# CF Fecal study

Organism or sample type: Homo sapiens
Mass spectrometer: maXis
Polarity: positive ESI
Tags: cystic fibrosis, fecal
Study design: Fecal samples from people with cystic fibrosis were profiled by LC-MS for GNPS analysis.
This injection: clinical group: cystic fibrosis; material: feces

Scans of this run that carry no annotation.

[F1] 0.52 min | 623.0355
248.983; 327
311.001; 292
331.960; 358
351.958; 455
393.972; 371
396.952; 420
413.983; 411
455.989; 707
475.987; 376
477.986; 389
540.000; 999
623.034; 796

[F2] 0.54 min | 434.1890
112.039; 39
159.058; 121
169.096; 124
170.106; 38
183.114; 60
201.068; 214
202.072; 53
203.070; 60
217.044; 57
240.177; 35
266.099; 51
274.155; 42
324.162; 60
335.257; 53
337.270; 91
375.163; 39
392.175; 51
434.189; 999

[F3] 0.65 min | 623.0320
143.070; 683
203.092; 343
221.101; 485
279.144; 495
289.946; 277
290.925; 297
291.948; 320
310.180; 254
331.953; 343
393.975; 396
415.972; 274
455.990; 290
457.976; 277
475.989; 584
477.992; 330
540.005; 999
558.021; 646
623.033; 729

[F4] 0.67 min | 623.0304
143.068; 422
185.079; 157
203.086; 229
204.977; 153
221.102; 174
250.904; 234
288.937; 248
307.950; 188
331.952; 305
353.954; 229
413.979; 224
415.974; 210
455.987; 160
475.992; 463
477.993; 329
478.970; 227
540.004; 467
623.033; 999

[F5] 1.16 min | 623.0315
221.109; 307
246.916; 254
247.930; 211
267.946; 254
269.935; 257
309.241; 669
331.955; 280
393.966; 636
413.983; 227
455.989; 442
475.996; 804
477.989; 807
540.010; 754
541.006; 316
558.013; 451
623.031; 999

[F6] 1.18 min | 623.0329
247.932; 309
248.911; 326
248.982; 234
290.925; 470
309.241; 261
331.952; 457
337.268; 481
351.958; 302
354.949; 261
373.954; 343
393.975; 573
413.978; 230
475.990; 748
477.990; 584
540.007; 851
558.018; 378
602.031; 257
623.029; 999

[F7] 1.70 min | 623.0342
206.965; 234
272.946; 234
287.942; 252
307.138; 230
309.241; 361
310.010; 354
329.954; 298
331.950; 337
337.273; 333
351.962; 549
413.976; 230
455.994; 538
457.985; 418
476.001; 631
477.988; 652
540.005; 999
558.015; 694
623.030; 765

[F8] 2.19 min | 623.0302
125.994; 391
269.934; 601
289.950; 391
311.944; 282
331.948; 642
333.946; 398
335.264; 274
338.268; 315
351.963; 323
393.971; 451
413.978; 612
415.972; 323
475.991; 687
477.983; 924
540.007; 627
558.017; 751
559.013; 361
623.028; 999

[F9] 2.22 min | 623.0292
245.937; 332
292.929; 299
309.235; 296
309.946; 241
329.955; 281
351.949; 401
393.969; 329
394.971; 266
395.961; 392
413.977; 570
455.986; 528
456.984; 241
457.983; 293
475.992; 465
477.989; 477
540.007; 999
558.013; 410
623.030; 935

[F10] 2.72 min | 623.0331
246.921; 218
247.935; 138
274.929; 273
290.925; 148
309.954; 162
351.961; 154
352.934; 222
353.959; 166
391.977; 210
393.969; 435
413.977; 231
415.971; 172
455.979; 208
475.995; 358
477.989; 467
540.002; 819
558.019; 307
623.030; 999

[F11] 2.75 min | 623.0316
125.990; 327
167.998; 212
268.927; 440
269.939; 247
287.938; 421
289.945; 331
331.955; 575
351.961; 350
371.971; 308
373.965; 376
413.973; 247
455.990; 250
475.992; 250
477.983; 748
540.005; 999
558.018; 225
623.029; 993

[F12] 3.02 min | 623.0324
226.972; 273
245.936; 309
269.058; 250
287.945; 247
289.952; 221
311.949; 207
331.952; 212
351.958; 292
353.955; 207
393.968; 339
413.973; 290
415.969; 372
455.982; 229
475.989; 405
519.999; 170
540.008; 990
558.016; 254
623.033; 999

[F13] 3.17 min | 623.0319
247.932; 396
260.088; 319
289.947; 198
291.935; 325
329.961; 220
331.960; 869
393.969; 585
455.984; 479
457.979; 281
475.994; 217
477.988; 390
540.006; 999
541.026; 223
558.015; 591
623.033; 904

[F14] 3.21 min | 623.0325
125.994; 321
225.075; 349
247.935; 299
289.944; 468
311.949; 361
331.957; 443
333.948; 336
351.960; 308
371.975; 308
393.975; 311
413.973; 405
415.980; 358
444.207; 336
455.994; 302
475.991; 946
477.982; 776
540.009; 999
623.031; 807

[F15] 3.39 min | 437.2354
110.072; 68
120.081; 54
129.104; 72
136.078; 99
137.075; 71
138.126; 47
140.067; 45
165.050; 77
182.081; 79
182.124; 73
183.111; 55
253.199; 50
313.190; 88
429.751; 50
430.238; 46
435.234; 65
437.235; 999

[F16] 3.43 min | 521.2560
120.081; 67
136.076; 105
199.085; 61
209.114; 62
247.103; 55
262.084; 55
486.219; 89
501.275; 60
521.254; 999

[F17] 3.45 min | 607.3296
116.069; 108
132.100; 128
169.133; 645
173.128; 827
174.129; 160
197.128; 777
198.131; 133
201.124; 281
213.123; 999
214.125; 145
215.140; 130
233.150; 112
296.197; 494
395.264; 364
396.266; 128
458.225; 216
476.232; 157
607.328; 647

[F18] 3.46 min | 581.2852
133.062; 126
173.128; 206
187.148; 56
201.124; 90
230.113; 999
231.117; 88
241.075; 52
268.089; 53
269.179; 98
270.140; 56
288.156; 100
328.110; 85
345.142; 54
346.123; 82
374.143; 85
434.211; 80
537.211; 69

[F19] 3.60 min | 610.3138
120.082; 64
132.109; 62
133.056; 92
157.133; 104
169.132; 148
197.133; 193
198.133; 84
201.120; 74
213.122; 201
214.123; 110
272.175; 94
296.194; 122
438.200; 71
607.330; 74
607.381; 207
608.304; 118
608.380; 133
610.313; 999

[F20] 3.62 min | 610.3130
116.077; 90
136.080; 162
143.117; 191
156.104; 90
167.081; 174
169.129; 301
197.129; 142
201.125; 101
213.125; 329
227.111; 94
296.197; 162
313.089; 90
375.136; 147
395.270; 195
476.248; 119
607.384; 133
608.294; 106
610.310; 999

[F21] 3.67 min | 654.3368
204.092; 95
226.122; 152
245.084; 138
337.268; 189
338.276; 106
619.288; 92
651.331; 107
654.337; 999

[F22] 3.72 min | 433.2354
120.081; 245
132.076; 69
141.104; 74
144.080; 95
144.100; 116
159.092; 114
177.102; 92
188.071; 65
201.122; 80
203.081; 128
205.095; 86
221.086; 89
243.077; 103
253.141; 127
283.058; 110
283.137; 82
313.068; 113
433.234; 999

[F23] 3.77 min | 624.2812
132.105; 65
247.129; 101
260.089; 53
262.115; 82
309.239; 44
391.180; 115
413.980; 47
428.179; 41
468.245; 51
477.987; 125
512.260; 85
540.000; 94
541.007; 44
543.248; 46
558.009; 90
621.318; 65
622.027; 999
624.273; 119

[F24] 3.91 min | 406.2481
102.068; 172
124.080; 75
133.086; 672
134.087; 119
146.093; 146
155.099; 328
164.105; 80
168.105; 121
177.111; 999
180.101; 75
186.120; 104
199.125; 513
221.137; 381
239.149; 96
265.166; 194
309.185; 79
397.239; 83
404.215; 102

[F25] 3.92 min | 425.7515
102.065; 326
124.083; 245
133.085; 999
144.077; 320
166.089; 686
177.112; 818
188.104; 475
210.115; 769
221.138; 393
232.128; 290
254.143; 450
265.160; 266
276.157; 323
406.247; 345
406.750; 268
407.253; 281
414.754; 286
417.239; 887

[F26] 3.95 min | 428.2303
102.068; 152
124.080; 140
133.085; 825
146.093; 119
155.099; 369
164.105; 92
166.085; 74
168.107; 108
175.096; 96
177.111; 999
178.114; 96
195.120; 76
199.125; 335
221.138; 501
232.130; 88
243.151; 139
265.163; 100
428.236; 74

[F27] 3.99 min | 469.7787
133.085; 878
166.089; 391
177.111; 999
188.103; 422
199.124; 231
210.114; 367
221.138; 251
232.130; 559
243.151; 230
254.144; 273
276.156; 234
450.275; 524
450.778; 292
458.787; 483
459.287; 345
461.266; 927
461.765; 444
469.776; 285

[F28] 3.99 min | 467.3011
102.067; 172
133.085; 999
144.075; 198
166.089; 441
177.112; 988
188.102; 378
199.125; 252
210.117; 327
221.139; 400
232.127; 419
243.151; 269
254.142; 312
298.167; 260
450.274; 416
450.774; 294
458.786; 418
459.287; 308
461.266; 544

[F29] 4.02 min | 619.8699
133.087; 763
167.082; 500
177.108; 999
185.092; 735
187.106; 410
201.120; 457
266.148; 447
277.085; 405
283.175; 457
284.158; 594
285.163; 443
393.973; 391
413.984; 551
415.256; 598
477.985; 664
488.253; 424
540.003; 494
558.014; 773

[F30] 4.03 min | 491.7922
133.086; 476
144.077; 163
166.088; 165
177.112; 388
188.104; 190
199.125; 196
210.115; 261
221.138; 314
230.155; 137
232.128; 337
254.141; 390
276.154; 131
472.287; 224
480.800; 323
483.278; 999
483.782; 225
484.282; 166
491.793; 310
